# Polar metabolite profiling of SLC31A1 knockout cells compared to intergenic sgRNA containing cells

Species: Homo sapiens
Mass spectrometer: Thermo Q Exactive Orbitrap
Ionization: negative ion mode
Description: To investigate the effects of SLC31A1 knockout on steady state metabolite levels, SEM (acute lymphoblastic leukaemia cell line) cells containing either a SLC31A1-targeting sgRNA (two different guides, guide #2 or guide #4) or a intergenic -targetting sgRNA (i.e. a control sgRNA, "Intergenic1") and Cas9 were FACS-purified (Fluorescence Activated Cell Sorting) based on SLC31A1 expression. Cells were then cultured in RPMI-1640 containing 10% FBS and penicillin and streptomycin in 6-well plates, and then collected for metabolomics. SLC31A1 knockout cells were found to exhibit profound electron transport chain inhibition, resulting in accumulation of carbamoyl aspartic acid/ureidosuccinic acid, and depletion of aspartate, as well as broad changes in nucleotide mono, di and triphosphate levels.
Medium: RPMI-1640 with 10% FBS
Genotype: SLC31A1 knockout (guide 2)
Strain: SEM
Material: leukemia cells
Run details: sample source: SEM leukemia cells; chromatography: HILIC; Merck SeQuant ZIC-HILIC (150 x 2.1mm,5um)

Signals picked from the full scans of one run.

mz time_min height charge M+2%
182.046 7.42 3.9e5 - -
701.028 7.42 2.1e5 1 -
355.001 7.42 2.0e5 - -
157.014 7.42 1.1e5 - -
343.068 7.42 9.1e4 - -
141.019 7.44 1.5e5 - -
113.024 7.44 1.4e5 - -
213.067 7.44 9.6e4 - -
87.045 7.44 9.5e4 - -
227.202 7.44 8.8e4 - -
231.051 7.46 7.3e5 1 -
197.977 7.46 5.4e5 - -
239.140 7.46 1.6e5 - -
175.025 7.46 1.6e5 - -
163.061 7.46 1.2e5 - -
166.054 7.48 1.3e6 - -
199.025 7.48 2.3e5 - -
219.969 7.48 2.0e5 - -
395.007 7.48 1.3e5 - -
155.035 7.48 1.2e5 - -
237.062 7.48 1.1e5 - -
191.056 7.48 1.1e5 - -
360.065 7.48 1.0e5 - -
487.003 7.48 1.0e5 - -
656.891 7.48 1.0e5 - -
314.052 7.48 9.2e4 - -
95.014 7.48 9.0e4 - -
215.978 7.48 9.0e4 - -
341.052 7.48 8.3e4 - -
247.046 7.50 3.7e5 - -
163.113 7.50 2.5e5 - -
143.035 7.50 1.6e5 - -
361.078 7.50 1.5e5 - -
186.041 7.50 1.2e5 - -
197.912 7.52 2.4e5 - -
197.999 7.52 2.2e5 - -
200.998 7.52 1.3e5 - -
349.078 7.52 1.2e5 - -
784.155 7.52 1.1e5 - -
153.946 7.52 1.0e5 - -
283.046 7.52 9.4e4 - -
293.051 7.54 8.6e5 1 -
76.970 7.54 7.9e5 - -
172.958 7.54 5.4e5 - -
151.061 7.54 4.2e5 - -
258.921 7.54 2.2e5 - -
139.040 7.54 9.2e4 - -
275.041 7.56 6.8e5 - -
197.994 7.56 4.3e5 - -
289.056 7.56 3.7e5 - -
165.019 7.56 3.5e5 - -
108.003 7.56 2.6e5 - -
153.019 7.56 2.3e5 - -
301.057 7.56 1.5e5 - -
147.020 7.56 1.3e5 - -
258.062 7.56 1.2e5 - -
456.940 7.56 1.0e5 - -
161.989 7.56 9.3e4 - -
197.915 7.58 2.0e5 - -
198.063 7.58 2.0e5 - -
395.178 7.58 1.9e5 - -
103.999 7.58 1.6e5 - -
550.919 7.58 1.4e5 - -
240.051 7.58 1.0e5 - -
265.073 7.60 2.7e5 - -
159.030 7.60 2.0e5 - -
212.076 7.60 1.9e5 - -
395.168 7.60 1.8e5 - -
657.036 7.60 1.3e5 - -
149.997 7.60 1.1e5 - -
417.950 7.60 9.4e4 - -
249.042 7.62 5.3e5 - -
186.087 7.62 1.9e5 - -
419.064 7.62 1.7e5 - -
167.058 7.62 9.2e4 - -
163.025 7.64 1.4e6 1 -
180.067 7.64 1.2e6 1 -
277.037 7.64 6.7e5 - -
291.072 7.64 4.5e5 - -
131.015 7.64 2.7e5 - -
185.057 7.64 2.5e5 - -
276.041 7.64 2.1e5 - -
189.091 7.64 1.9e5 - -
291.053 7.64 1.7e5 - -
375.074 7.64 1.6e5 - -
248.046 7.64 1.3e5 - -
407.064 7.64 1.1e5 - -
100.985 7.64 1.0e5 - -
75.009 7.66 1.1e6 - -
214.036 7.66 4.6e5 - -
104.991 7.66 2.9e5 - -
189.021 7.66 2.4e5 - -
218.947 7.66 1.9e5 - -
303.985 7.66 1.5e5 - -
108.992 7.66 1.3e5 - -
303.072 7.66 1.3e5 - -
408.956 7.66 1.2e5 - -
93.034 7.66 1.1e5 - -
297.009 7.68 6.3e5 - -
207.997 7.68 4.4e5 - -
131.015 7.68 3.9e5 - -
234.992 7.68 3.9e5 - -
146.975 7.68 3.3e5 - -
285.974 7.68 3.3e5 - -
274.037 7.68 2.8e5 - -
203.037 7.68 2.1e5 - -
531.968 7.68 1.9e5 - -
164.035 7.68 1.2e5 - -
533.964 7.68 1.1e5 - -
226.036 7.69 4.6e5 - -
72.993 7.69 3.2e5 - -
341.018 7.69 3.1e5 - -
164.986 7.69 1.8e5 - -
204.088 7.69 1.4e5 - -
630.966 7.69 1.4e5 - -
304.981 7.71 5.1e5 - -
101.005 7.71 2.4e5 - -
278.998 7.71 1.9e5 - -
170.046 7.71 9.9e4 - -
311.025 7.71 9.7e4 - -
286.970 7.73 1.2e6 1 11
149.046 7.73 4.0e5 - -
278.069 7.73 2.6e5 1 -
305.032 7.73 2.0e5 - -
296.013 7.73 1.9e5 - -
105.014 7.73 1.9e5 - -
275.021 7.73 1.6e5 - -
221.047 7.73 1.1e5 - -
615.007 7.73 1.0e5 - -
333.064 7.73 1.0e5 - -
468.921 7.73 8.5e4 - -
345.083 7.75 2.8e5 - -
219.051 7.75 2.6e5 - -
105.049 7.75 2.2e5 - -
187.073 7.75 2.2e5 - -
263.058 7.75 2.2e5 - -
394.762 7.75 1.8e5 - -
306.967 7.75 1.2e5 - -
235.052 7.75 1.2e5 - -
303.036 7.75 1.1e5 - -
304.048 7.77 3.3e5 - -
232.063 7.77 9.2e4 - -
272.041 7.79 1.2e6 1 -
387.057 7.79 2.6e5 - -
364.948 7.79 2.5e5 - -
215.067 7.79 1.1e5 - -
211.025 7.79 1.0e5 - -
106.996 7.81 1.2e6 1 -
108.004 7.81 3.0e5 - -
154.947 7.81 2.9e5 - -
555.999 7.81 2.8e5 1 -
185.987 7.81 2.3e5 - -
142.999 7.81 1.9e5 - -
251.041 7.81 1.4e5 - -
221.030 7.81 1.2e5 - -
303.052 7.81 1.1e5 - -
261.980 7.81 9.8e4 - -
168.050 7.81 9.4e4 - -
227.020 7.83 6.4e5 1 -
626.954 7.83 4.9e5 - -
323.062 7.83 4.4e5 - -
235.046 7.83 3.6e5 - -
472.942 7.83 1.7e5 - -
550.919 7.83 1.4e5 - -
622.995 7.83 1.3e5 - -
341.052 7.83 1.2e5 - -
193.072 7.83 1.1e5 - -
233.030 7.85 6.4e5 - -
578.931 7.85 2.2e5 - -
151.981 7.85 1.7e5 - -
401.124 7.85 1.3e5 - -
444.965 7.85 1.3e5 - -
102.020 7.85 1.0e5 - -
297.912 7.85 9.1e4 - -
341.977 7.85 8.7e4 - -
229.035 7.87 5.2e5 - -
142.015 7.87 4.5e5 - -
273.025 7.87 1.7e5 - -
116.928 7.87 1.1e5 - -
96.009 7.87 1.1e5 - -
168.030 7.87 9.1e4 - -
154.963 7.87 8.9e4 - -
187.025 7.89 1.2e6 1 -
126.998 7.89 1.5e5 - -
221.155 7.89 9.5e4 - -
232.925 7.89 8.6e4 - -
198.060 7.91 2.5e5 - -
153.991 7.91 2.0e5 - -
395.173 7.91 1.9e5 - -
198.954 7.91 1.8e5 - -
192.051 7.91 1.7e5 - -
294.009 7.91 1.7e5 - -
245.030 7.91 1.6e5 - -
393.067 7.93 1.6e5 - -
125.007 7.93 1.5e5 - -
370.991 7.93 1.0e5 - -
317.052 7.95 8.8e5 1 7
197.978 7.95 5.0e5 - -
198.986 7.95 4.4e5 - -
210.041 7.95 4.3e5 1 -
288.917 7.95 3.0e5 - -
262.057 7.95 2.5e5 - -
131.018 7.95 1.5e5 - -
86.025 7.95 1.2e5 - -
609.956 7.95 8.8e4 - -
401.977 7.97 1.6e5 - -
343.992 7.97 8.4e4 - -
217.035 7.98 5.7e5 - -
153.991 7.98 1.9e5 - -
629.974 7.98 1.4e5 - -
133.014 8.00 1.4e6 - -
371.987 8.00 3.4e5 - -
234.062 8.00 2.2e5 - -
154.003 8.00 1.6e5 - -
157.014 8.00 1.3e5 - -
127.042 8.00 1.2e5 - -
212.998 8.00 9.4e4 - -
151.997 8.02 2.5e5 - -
336.899 8.02 1.6e5 - -
395.168 8.02 1.3e5 - -
131.035 8.04 5.0e5 - -
204.051 8.04 3.3e5 - -
364.001 8.04 1.7e5 - -
305.000 8.04 1.5e5 - -
381.079 8.04 1.3e5 - -
325.998 8.04 1.1e5 - -
230.980 8.04 9.0e4 - -
191.056 8.04 8.9e4 - -
403.061 8.06 7.9e5 1 -
321.083 8.06 2.9e5 - -
229.959 8.06 2.6e5 - -
616.088 8.06 2.1e5 - -
194.906 8.06 1.8e5 - -
179.056 8.06 1.7e5 - -
402.991 8.06 1.5e5 - -
639.025 8.06 1.5e5 - -
263.999 8.06 9.9e4 - -
441.978 8.06 9.5e4 - -
389.073 8.08 1.2e6 1 -
243.051 8.08 7.0e5 - -
359.062 8.08 4.0e5 - -
460.960 8.08 2.6e5 - -
223.046 8.08 2.5e5 - -
295.067 8.08 2.3e5 - -
808.123 8.08 1.9e5 - -
249.061 8.08 1.6e5 - -
153.992 8.08 1.6e5 - -
411.012 8.08 1.5e5 - -
172.025 8.08 1.3e5 - -
127.040 8.08 1.1e5 - -
164.056 8.08 1.0e5 - -
236.988 8.08 1.0e5 - -
614.006 8.08 9.9e4 - -
379.088 8.08 9.5e4 - -
372.971 8.08 9.5e4 - -
160.025 8.10 7.6e5 1 -
154.014 8.10 6.0e5 - -
316.981 8.10 5.1e5 - -
273.061 8.10 4.9e5 - -
319.067 8.10 4.0e5 - -
108.003 8.10 2.5e5 - -
110.025 8.10 2.3e5 - -
313.056 8.10 2.0e5 - -
335.078 8.10 1.9e5 - -
125.024 8.10 1.8e5 - -
323.079 8.10 1.6e5 - -
334.991 8.10 1.5e5 - -
84.009 8.10 1.2e5 - -
415.052 8.10 1.1e5 - -
394.750 8.10 1.0e5 - -
100.004 8.10 1.0e5 - -
287.052 8.12 5.2e5 - -
111.020 8.12 2.9e5 - -
218.031 8.12 2.7e5 - -
308.079 8.12 2.6e5 - -
407.083 8.12 1.7e5 - -
461.903 8.12 1.7e5 - -
403.555 8.12 1.5e5 - -
315.985 8.12 1.3e5 - -
363.074 8.12 1.3e5 - -
248.046 8.12 1.1e5 - -
238.007 8.12 1.1e5 - -
249.042 8.14 4.5e5 - -
239.004 8.14 4.3e5 - -
88.004 8.14 3.5e5 - -
272.054 8.14 1.5e5 - -
351.074 8.14 1.5e5 - -
141.019 8.14 1.3e5 - -
348.055 8.14 9.4e4 - -
363.057 8.14 8.6e4 - -
201.040 8.16 1.3e6 1 -
336.074 8.16 4.0e5 - -
123.009 8.16 1.7e5 - -
518.940 8.16 1.7e5 - -
139.994 8.16 1.7e5 - -
422.953 8.16 1.3e5 - -
343.980 8.16 1.2e5 - -
561.988 8.16 1.1e5 - -
247.027 8.16 1.0e5 - -
437.093 8.16 9.5e4 - -
313.023 8.16 9.0e4 - -
222.062 8.16 9.0e4 - -
297.047 8.16 8.9e4 - -
328.013 8.18 6.5e5 1 -
277.056 8.18 3.2e5 - -
440.964 8.18 2.4e5 - -
376.050 8.18 2.0e5 1 -
183.030 8.18 1.6e5 - -
361.990 8.18 1.2e5 - -
213.067 8.18 1.0e5 - -
449.074 8.18 9.7e4 - -
395.063 8.18 9.3e4 - -
333.028 8.18 9.2e4 - -
96.985 8.18 9.2e4 - -
336.990 8.18 8.8e4 - -
278.040 8.18 8.5e4 - -
344.976 8.20 6.4e5 - -
362.053 8.20 4.4e5 - -
362.986 8.20 3.2e5 - -
558.998 8.20 1.5e5 - -
451.089 8.20 1.1e5 - -
347.062 8.20 1.0e5 - -
394.762 8.20 1.0e5 - -
332.043 8.22 8.1e5 1 -
349.014 8.22 7.4e5 1 -
365.084 8.22 5.2e5 - -
305.032 8.22 5.2e5 1 -
305.024 8.22 5.0e5 1 -
373.069 8.22 4.4e5 - -
96.977 8.22 3.2e5 - -
363.037 8.22 2.2e5 - -
319.028 8.22 1.5e5 - -
266.002 8.22 1.4e5 - -
304.036 8.22 1.2e5 - -
431.030 8.22 1.1e5 - -
212.002 8.22 1.1e5 - -
395.008 8.22 8.9e4 - -
266.998 8.24 5.2e5 - -
231.032 8.24 1.7e5 - -
331.047 8.24 1.7e5 - -
367.069 8.24 1.2e5 - -
134.047 8.24 1.2e5 - -
291.053 8.26 1.2e6 - -
165.029 8.26 9.9e5 - -
335.022 8.26 3.3e5 - -
247.063 8.26 2.4e5 - -
167.021 8.26 2.0e5 - -
323.043 8.26 1.9e5 - -
127.020 8.26 1.3e5 - -
394.009 8.28 3.5e5 - -
535.052 8.28 2.5e5 - -
195.051 8.28 1.9e5 - -
166.015 8.28 1.4e5 - -
139.023 8.28 1.3e5 - -
593.960 8.30 3.4e5 - -
353.053 8.30 3.1e5 - -
153.031 8.30 2.0e5 - -
185.112 8.30 1.7e5 - -
275.021 8.30 1.4e5 - -
446.990 8.31 8.7e5 - -
449.006 8.31 6.8e5 - -
290.056 8.31 5.5e5 - -
292.072 8.31 4.1e5 - -
211.001 8.31 3.4e5 - -
451.021 8.31 2.8e5 - -
365.013 8.31 2.8e5 - -
374.113 8.31 2.5e5 - -
355.069 8.31 2.2e5 - -
233.047 8.31 2.2e5 - -
101.004 8.31 2.0e5 - -
83.762 8.31 1.1e5 - -
373.044 8.33 1.0e6 - -
165.096 8.33 8.9e5 - -
212.056 8.33 6.2e5 - -
517.050 8.33 4.6e5 - -
537.068 8.33 3.9e5 - -
85.009 8.33 2.2e5 - -
84.266 8.33 1.8e5 - -
351.055 8.35 1.4e6 1 -
353.070 8.35 3.6e5 - -
137.036 8.35 2.0e5 - -
519.065 8.35 1.5e5 - -
235.170 8.35 1.5e5 - -
418.995 8.37 8.7e5 - -
331.088 8.37 8.2e5 - -
181.072 8.37 8.2e5 - -
134.987 8.37 7.8e5 - -
487.039 8.37 7.5e5 - -
353.018 8.37 6.9e5 - -
87.009 8.37 5.2e5 - -
71.014 8.37 4.9e5 - -
135.073 8.37 4.8e5 - -
163.035 8.37 2.9e5 - -
355.034 8.37 2.6e5 - -
285.025 8.37 1.8e5 - -
102.976 8.37 1.7e5 - -
123.902 8.37 1.7e5 - -
98.025 8.37 1.3e5 - -
220.147 8.37 1.3e5 - -
117.019 8.39 1.4e6 - -
